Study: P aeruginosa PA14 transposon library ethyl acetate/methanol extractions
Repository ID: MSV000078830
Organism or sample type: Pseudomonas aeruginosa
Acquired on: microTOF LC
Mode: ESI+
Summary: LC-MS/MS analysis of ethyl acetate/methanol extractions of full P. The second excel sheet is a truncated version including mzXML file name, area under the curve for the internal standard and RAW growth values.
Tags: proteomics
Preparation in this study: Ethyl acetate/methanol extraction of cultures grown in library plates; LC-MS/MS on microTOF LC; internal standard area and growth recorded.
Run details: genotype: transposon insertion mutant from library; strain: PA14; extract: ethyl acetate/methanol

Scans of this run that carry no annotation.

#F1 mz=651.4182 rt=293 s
strong (>30%): 135.120 153.129 171.139
medium (5-30%): 86.031 107.088 111.051 129.054 154.132 171.063 172.144 189.073 189.150 239.093 257.109
weak (<5%): 69.072 81.068 83.089 125.062 153.051 164.151 212.166 372.275

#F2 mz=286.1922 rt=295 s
strong (>30%): 175.064 186.057
medium (5-30%): 146.062 147.071 174.055 187.061 188.072 189.080 200.073 202.086

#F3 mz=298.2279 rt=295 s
strong (>30%): 159.073 172.077 184.077 185.085
medium (5-30%): 130.069 145.060 147.078 160.078 168.085 173.082 175.070 186.088 188.075 198.020 198.093 199.097 200.106 202.113 212.120 224.107 225.105 240.132 296.205
weak (<5%): 187.132

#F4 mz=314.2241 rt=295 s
strong (>30%): 159.072 172.081 175.064 312.235
medium (5-30%): 105.073 129.075 130.069 133.052 146.062 147.071 160.080 173.085 174.054 176.065 177.078 182.092 186.061 188.074 189.079 197.079 198.091 199.078 200.073 201.093 214.083 224.121 225.047 226.158 228.098 258.087 275.079 286.216 289.156 296.200 296.332 311.201

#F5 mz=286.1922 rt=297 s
strong (>30%): 175.064 186.057
medium (5-30%): 146.064 147.068 174.057 176.072 187.060 188.072 189.076 200.074 201.080 202.083

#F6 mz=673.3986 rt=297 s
strong (>30%): 315.108 381.263
medium (5-30%): 169.045 170.050 187.058 211.137 316.111 333.123 382.259 391.160 409.176 503.247 504.257 527.323 528.322
weak (<5%): 219.017 317.126 357.183 642.931

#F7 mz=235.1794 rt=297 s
strong (>30%): 179.109
medium (5-30%): 95.053 123.043 148.116 163.083 169.087 176.104 180.111 188.058 204.120 219.145

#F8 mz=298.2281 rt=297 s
strong (>30%): 159.070 184.077 185.084
medium (5-30%): 168.084 172.080 186.091 198.093 211.097 212.111 296.195
weak (<5%): 129.075 130.069

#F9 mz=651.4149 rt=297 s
strong (>30%): 153.129 171.141
medium (5-30%): 129.057 135.120 147.065 154.132 171.069 172.144 189.149 239.093 257.108 275.119 293.126
weak (<5%): 153.053

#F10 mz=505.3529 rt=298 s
strong (>30%): 153.130 171.141
medium (5-30%): 83.084 97.065 111.109 135.119 137.127 154.134 172.149 233.083 275.161 313.121 340.304 360.309
weak (<5%): 144.117 287.187 377.149 415.173 503.467

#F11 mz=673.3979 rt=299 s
strong (>30%): 315.107 381.262
medium (5-30%): 168.036 169.056 187.054 211.136 316.125 333.116 341.175 345.687 357.186 382.260 423.290 503.251 504.259 527.314 528.320
weak (<5%): 85.029 183.013 272.190 620.090

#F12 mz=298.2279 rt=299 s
strong (>30%): 159.070 172.077 184.079 185.085
medium (5-30%): 158.062 160.078 168.082 173.085 186.089 187.097 198.097 199.095 228.137
weak (<5%): 176.070 221.950

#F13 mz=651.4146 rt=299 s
strong (>30%): 135.120 153.128 171.139
medium (5-30%): 85.031 97.066 153.059 154.132 157.051 161.058 171.066 172.144 189.148 201.081 239.097 257.098 275.116 293.123 341.269
weak (<5%): 113.059 136.122 147.069 155.132 193.082

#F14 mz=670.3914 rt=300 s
strong (>30%): 315.106 381.255
medium (5-30%): 83.043 129.061 135.119 153.138 167.153 169.046 171.066 171.137 185.011 191.024 211.133 263.056 264.049 275.111 293.126 296.299 298.222 311.161 333.116 347.122 357.194 379.778 382.271 392.250 409.104 421.246 422.228 503.244 527.320 537.209 539.205 645.988

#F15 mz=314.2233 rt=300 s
strong (>30%): 146.059 159.064 174.053 175.062 186.056 188.069 198.091 312.230
medium (5-30%): 84.086 95.090 117.072 117.984 160.075 162.051 168.078 172.075 173.081 176.070 178.072 182.058 184.076 185.940 192.065 193.064 194.022 199.067 200.115 202.095 203.073 213.115 221.125 226.091 230.115 241.101 257.074 260.061

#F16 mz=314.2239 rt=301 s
strong (>30%): 159.070 172.078 175.065 188.072 312.234
medium (5-30%): 146.063 147.072 158.059 160.078 162.055 173.086 174.056 176.075 177.074 185.079 186.067 189.078 190.081 198.095 199.075 200.081 202.091 203.098 212.112 213.084 216.101 250.786 263.127 299.268 300.084 311.227
weak (<5%): 79.055 184.087 260.066 296.320 310.766

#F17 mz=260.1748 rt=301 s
strong (>30%): 146.059 175.059 258.154
medium (5-30%): 147.070 175.149 188.069 192.064 200.069 235.081

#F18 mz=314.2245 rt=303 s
strong (>30%): 159.070 188.072 312.231
medium (5-30%): 146.061 147.065 172.079 173.079 174.056 175.064 176.067 186.094 189.077 198.087 202.148 311.216
weak (<5%): 119.087 199.103 256.164 272.189

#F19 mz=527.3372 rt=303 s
strong (>30%): 211.130 357.193 381.260
medium (5-30%): 144.079 166.996 169.044 187.056 198.082 212.138 265.054 287.110 291.186 301.145 311.126 316.161 337.241 358.182 382.251 389.162 397.239 411.905 453.295 470.127 509.318 511.175

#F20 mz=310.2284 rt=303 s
strong (>30%): 159.070 172.080
medium (5-30%): 160.080 162.058 173.084 174.054 175.065 183.065 184.076 186.091 193.099 198.094 202.094 210.090 211.099 212.103 224.108 226.119 250.211 256.154 265.958 278.195 281.051 293.175
weak (<5%): 158.065 199.097 200.087 228.141 307.215

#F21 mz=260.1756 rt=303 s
strong (>30%): 175.063
medium (5-30%): 116.053 143.109 147.070 162.050 162.952 176.064 186.057 188.072 190.970 216.983 234.125 246.104

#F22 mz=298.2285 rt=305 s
strong (>30%): 159.071 172.078 184.078 185.086
medium (5-30%): 160.074 168.084 173.085 186.091 198.096

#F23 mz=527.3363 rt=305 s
strong (>30%): 211.134 357.189 381.259
medium (5-30%): 144.003 169.046 179.145 187.054 212.138 221.116 229.149 250.178 298.211 301.135 310.307 314.204 319.696 357.089 363.242 372.214 373.223 379.244 381.374 381.768 382.259 415.224 419.169 525.295

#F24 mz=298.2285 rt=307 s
strong (>30%): 159.071 172.078 184.079 185.084
medium (5-30%): 160.072 168.084 173.085 186.092 198.095
weak (<5%): 130.070 200.106 214.127

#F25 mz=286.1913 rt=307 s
strong (>30%): 175.063 186.056
medium (5-30%): 142.059 146.061 147.066 158.067 174.064 187.064 188.070 200.070 201.080 202.095
weak (<5%): 126.023 130.069 159.071 161.079 191.059 198.100 202.013 211.118 215.091

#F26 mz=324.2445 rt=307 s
strong (>30%): 160.074 172.077 184.076 198.094 199.097
medium (5-30%): 95.084 149.079 159.068 161.095 167.088 168.086 169.087 173.086 183.074 185.087 186.093 188.084 190.032 200.106 226.125 251.100 252.131 254.159 289.124 297.112 307.149 310.352

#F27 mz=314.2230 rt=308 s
strong (>30%): 146.060 147.071 160.045 175.069 176.068 186.065 188.072 192.065 238.023 297.320 312.199
medium (5-30%): 118.067 133.052 162.051 172.076 174.063 175.158 185.019 189.082 197.088 198.082 202.085 211.053 212.069 215.110 216.102 227.096 245.109 255.095 255.227 259.071 263.108 296.225

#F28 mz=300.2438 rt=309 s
strong (>30%): 159.070 184.079 298.219
medium (5-30%): 146.060 160.077 169.091 172.078 173.084 185.081 186.090
weak (<5%): 131.089 174.046 187.110 273.074

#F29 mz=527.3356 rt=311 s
strong (>30%): 211.134 357.186 381.262
medium (5-30%): 169.046 171.140 187.059 211.220 212.131 245.166 246.055 250.070 250.171 266.281 301.135 305.119 356.134 358.192 382.262 383.268 386.201 388.283 391.177 415.224 424.260 485.270 524.228
weak (<5%): 135.133 191.023 269.180 299.114 317.137 393.058 525.411

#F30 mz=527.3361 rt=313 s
strong (>30%): 211.132 357.192 381.258
medium (5-30%): 85.029 121.064 124.988 143.002 151.031 169.037 172.101 179.145 187.053 188.057 212.135 228.098 229.148 230.153 305.141 349.156 358.197 363.254 382.260 383.275 397.328 524.272 525.191
